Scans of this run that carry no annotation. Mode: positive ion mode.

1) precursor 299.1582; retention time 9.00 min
strong (>30%): 105.0686 107.0844 173.0614 184.0525 228.0401 258.0523 269.0439 285.0376 286.0482
medium (5-30%): 95.0846 97.0616 118.9236 125.0968 133.0274 160.9599 201.0498 212.0451 217.0814 227.0683 254.0255 256.0361 271.0616

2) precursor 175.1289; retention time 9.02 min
strong (>30%): 103.0530 115.0530 117.0701 128.0593
medium (5-30%): 101.0011 109.0807 112.0970 112.9544 114.9678 116.0649 119.0614 120.0441 127.0577 128.0153 128.0754 129.0700 134.0808 135.8689 136.0771 155.0594 157.0654 162.9712

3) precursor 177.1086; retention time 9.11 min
strong (>30%): 115.0529 116.0560 117.0698 128.0602 129.0678
medium (5-30%): 96.9362 101.0033 101.9200 102.9258 116.9693 126.9968 132.0797 132.9368 135.0866 139.9239 145.0636 146.0695 151.0558 152.0609 155.0584 158.0958 171.0923

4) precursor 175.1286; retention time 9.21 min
strong (>30%): 103.0534 115.0528 117.0675 128.0621 129.0690 155.0603
medium (5-30%): 99.9851 101.0020 102.0479 106.0614 108.9594 116.0581 116.9673 120.9943 129.9443 130.0631 132.0861 134.9529 135.0370 141.0688 156.0662 173.1077

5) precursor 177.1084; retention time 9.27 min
strong (>30%): 115.0525 116.0545 117.0685 128.0618 129.0698 141.0686 155.0584
medium (5-30%): 97.9932 101.0010 102.0911 103.0516 126.9855 133.0595 134.9559 135.0915 141.0366 142.0746 147.0667 148.1144 151.0527 157.0056 161.0277

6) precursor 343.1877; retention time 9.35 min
strong (>30%): 343.1922
medium (5-30%): 117.0699 282.2777
weak (<5%): 95.0832 104.0298 109.0998 131.0479 133.0277 134.9565 137.0459 158.9868 160.0725 170.9827 197.0425 199.1280 205.0178 236.9568 254.0450 287.0363 301.0672 311.2434 340.3653

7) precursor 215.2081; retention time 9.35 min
strong (>30%): 215.2117
medium (5-30%): 98.0579 137.9279 172.2060 212.1502
weak (<5%): 102.0103 107.0871 110.0563 115.0974 117.0353 118.9483 121.0580 124.9683 129.0668 134.0111 134.9542 138.9980 148.9358 152.9295 155.0787 173.0832 198.0546

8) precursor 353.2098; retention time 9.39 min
strong (>30%): 135.0802 136.9742 353.2130
medium (5-30%): 97.0625 121.0982 133.1005 144.0623 149.1340 150.9521 157.0370 170.9982 183.1176 199.0911 205.0163 222.0560 223.0286 240.1064 241.1219 251.0499 311.1884 336.3004 338.1776

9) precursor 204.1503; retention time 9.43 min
strong (>30%): 115.0535 117.0690 126.9655
medium (5-30%): 98.9741 116.0480 117.9339 118.0764 119.0035 119.0247 120.0812 123.0624 125.0685 128.1040 132.0634 132.9401 133.1028 139.0045 143.0730 162.0539 165.0701 165.0835 170.9468

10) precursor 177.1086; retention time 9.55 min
strong (>30%): 115.0538 117.0686 128.0621
medium (5-30%): 95.0137 99.9878 103.9199 108.0793 112.9644 116.0015 120.9879 122.1031 126.0441 129.0701 130.0755 131.0499 132.9583 135.0934 137.9840 153.0229 155.0618 158.0681 173.0517

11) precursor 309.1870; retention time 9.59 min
strong (>30%): 117.0691 118.0714 136.9751 154.9826
medium (5-30%): 101.0209 105.0696 111.0445 111.0782 131.0877 133.9908 139.0074 150.0547 152.9469 155.0782 191.1111 209.1164 254.2147 267.9783 277.1105 287.2195 288.2224 307.2104

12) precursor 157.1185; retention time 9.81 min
strong (>30%): 115.0527 128.0605
medium (5-30%): 95.0067 97.0070 98.0606 98.9739 100.9423 102.0442 103.0526 106.9921 115.9645 117.0661 120.9654 127.0525 128.9032 130.0660 138.0161 143.0702 144.0768 146.0738 147.0752 153.0679

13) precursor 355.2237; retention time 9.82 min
strong (>30%): 355.2274
medium (5-30%): 279.1931 282.2817
weak (<5%): 107.0480 126.9826 131.9582 144.9944 150.9989 158.0061 168.9904 170.9961 199.0587 200.0198 260.0182 280.1991 281.1732 283.2804 291.1006 339.0980 340.2054 352.2884 353.2120

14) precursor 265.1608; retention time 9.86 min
strong (>30%): 118.9196 136.9303
medium (5-30%): 97.0634 100.0753 102.9665 103.0508 105.0707 109.0993 117.0560 133.0837 140.9526 143.9483 152.0160 154.9408 165.0476 172.9549 184.0975 192.9564 196.9827 210.1040 225.0913 228.7361

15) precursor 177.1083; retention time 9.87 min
strong (>30%): 101.0015 115.0528 128.0610 136.1160
medium (5-30%): 100.9440 102.0121 102.0456 102.9980 103.0551 106.0518 117.0699 118.0390 120.0802 122.0905 124.9814 125.0689 129.0686 135.0917 137.0816 139.0108 142.0627 167.0508

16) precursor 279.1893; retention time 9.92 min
strong (>30%): 136.9305 149.0228
medium (5-30%): 95.0839 105.0344 105.0689 107.0856 113.9605 118.9195 121.0250 150.0264 154.9413 155.0591 190.1576 191.0866 192.0949 192.9566 202.0754 203.0856 210.9676 220.0859 221.0925 235.1120

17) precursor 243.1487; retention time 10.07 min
strong (>30%): 105.0682 154.0739
medium (5-30%): 95.0496 95.0840 96.0786 97.1007 98.0601 99.0607 107.0514 115.0512 120.0812 121.9149 130.0244 134.9785 144.0788 150.9618 155.0797 163.9864 168.9175 169.9852 216.0835 240.0960

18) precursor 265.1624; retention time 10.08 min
strong (>30%): 98.9824
medium (5-30%): 97.9670 97.9888 98.0577 101.9937 103.0516 113.9587 114.0540 120.9519 120.9921 124.0199 128.9634 132.0560 136.0898 155.0681 170.9231 175.0625 183.1106 186.9481 191.0855 193.1784 249.1564

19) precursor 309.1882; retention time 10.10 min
strong (>30%): 95.0845 136.9740 142.9360 154.9830
medium (5-30%): 98.9733 106.9982 118.9092 140.0137 143.0496 153.9575 157.8934 169.9863 170.9568 172.9729 174.8974 192.9973 196.0221 232.9553 233.0942 265.0966 265.1902 292.1203

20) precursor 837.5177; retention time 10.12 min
strong (>30%): 102.0662 124.0795 133.0850 146.0936 177.1127 243.1348 356.2182 455.2877
medium (5-30%): 99.0789 117.0902 144.0764 155.0982 185.1655 188.1027 217.1551 221.1386 314.2074 328.2222 338.2080 357.2237 456.2878 618.3522

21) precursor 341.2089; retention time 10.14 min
strong (>30%): 341.2118
medium (5-30%): 166.0719 184.9474 272.1573 326.1854
weak (<5%): 95.0840 109.0378 135.0508 144.0645 149.0174 154.0298 166.0482 166.9619 168.9919 171.0020 185.0803 187.0059 271.0790 281.1626 290.1764 326.6773 327.1907

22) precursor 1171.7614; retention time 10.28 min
strong (>30%): 133.0848 586.3963 587.4006
medium (5-30%): 99.0785 117.0896 124.0798 144.0771 166.0916 177.1133 213.1579 221.1363 261.1613 326.2439 374.2471 445.3171 473.3144 474.3165 487.3238 558.4027 588.4008 608.3779 609.3823

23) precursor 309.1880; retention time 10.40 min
strong (>30%): 95.0843 136.9745 306.2213
medium (5-30%): 105.0689 121.0968 135.0295 135.0457 140.9960 141.9934 152.9449 172.9063 191.9564 197.0809 197.8931 212.0413 213.0339 270.2386 272.8721 280.1268 284.2921 296.2979 306.1588

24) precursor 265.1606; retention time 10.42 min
strong (>30%): 95.0840 97.0625 107.0831 135.0419 136.9294 139.1479 152.0587 165.0721 168.0596 169.0658 180.0574 181.0496 197.0592 198.0649 211.0770 215.1064 226.0623 236.0448 237.0568 241.0837 253.0515 254.0568

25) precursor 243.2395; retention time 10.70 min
strong (>30%): 105.0691 243.2422
medium (5-30%): 97.1112 98.0591 103.0530 106.0718 116.9661 117.0681 118.9210 120.0811 124.0805 128.0608 128.1083 131.0475 142.0774 144.0001 154.0745 166.0727 181.1017 186.2196 197.9819 240.1087

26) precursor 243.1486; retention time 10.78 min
strong (>30%): 98.0571 105.0683
medium (5-30%): 97.9657 102.9670 103.0546 103.0681 106.0742 115.9620 116.9501 120.0846 122.0967 125.0703 131.0002 132.0509 150.0084 152.9751 154.0714 162.9818 165.0692 173.9873 207.0278 227.0878

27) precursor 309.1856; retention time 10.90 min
strong (>30%): 307.2219
medium (5-30%): 99.0447 122.1029 130.0769 136.0636 136.9722 138.9683 139.1120 141.9938 154.9412 155.0121 164.9831 169.0324 170.9566 174.8973 184.0740 196.0517 217.9505 234.1171 251.1056 306.2174 307.2588

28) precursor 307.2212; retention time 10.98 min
strong (>30%): 98.0589
medium (5-30%): 95.0828 112.0733 121.0129 123.0078 129.9848 136.9733 137.0077 144.9954 151.1063 154.0123 167.0736 167.1429 180.0265 189.1495 203.0366 215.1457 218.9540 245.0962 286.1443 305.1639 305.2014

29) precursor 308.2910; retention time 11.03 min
strong (>30%): 308.2956
medium (5-30%): 95.0838 98.0590 107.0852 181.1337
weak (<5%): 98.0956 108.0877 116.0019 125.0803 130.0852 135.0814 137.1315 162.8795 168.1417 172.0031 185.1266 195.0692 199.1348 202.1494 235.1358 250.9388 265.1615

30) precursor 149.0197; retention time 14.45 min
strong (>30%): 121.0363 135.1016 149.0219
medium (5-30%): 98.0700 102.0488 103.0527 104.0505 105.0437 105.9522 118.0622 120.0791 122.0287 123.9696 128.9585 131.0579 131.9590 132.0443 132.0682 133.0832 133.9596 134.0955 136.1063

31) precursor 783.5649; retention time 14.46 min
strong (>30%): 393.2973 413.2668
medium (5-30%): 394.3016 414.2695
weak (<5%): 117.0900 133.0858 144.0765 166.0905 177.1118 188.1032 301.1410 395.3045 415.2729

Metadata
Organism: Photorhabdus or Xenorhabdus
MS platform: impact
Preparation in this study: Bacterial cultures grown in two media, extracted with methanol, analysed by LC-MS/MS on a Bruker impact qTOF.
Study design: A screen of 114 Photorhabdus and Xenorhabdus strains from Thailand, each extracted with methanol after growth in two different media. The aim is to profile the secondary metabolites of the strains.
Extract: methanol
Material: bacterial culture extract
Method: Bruker impact qTOF LC-MS/MS
Project: PhotoXeno Thai screen
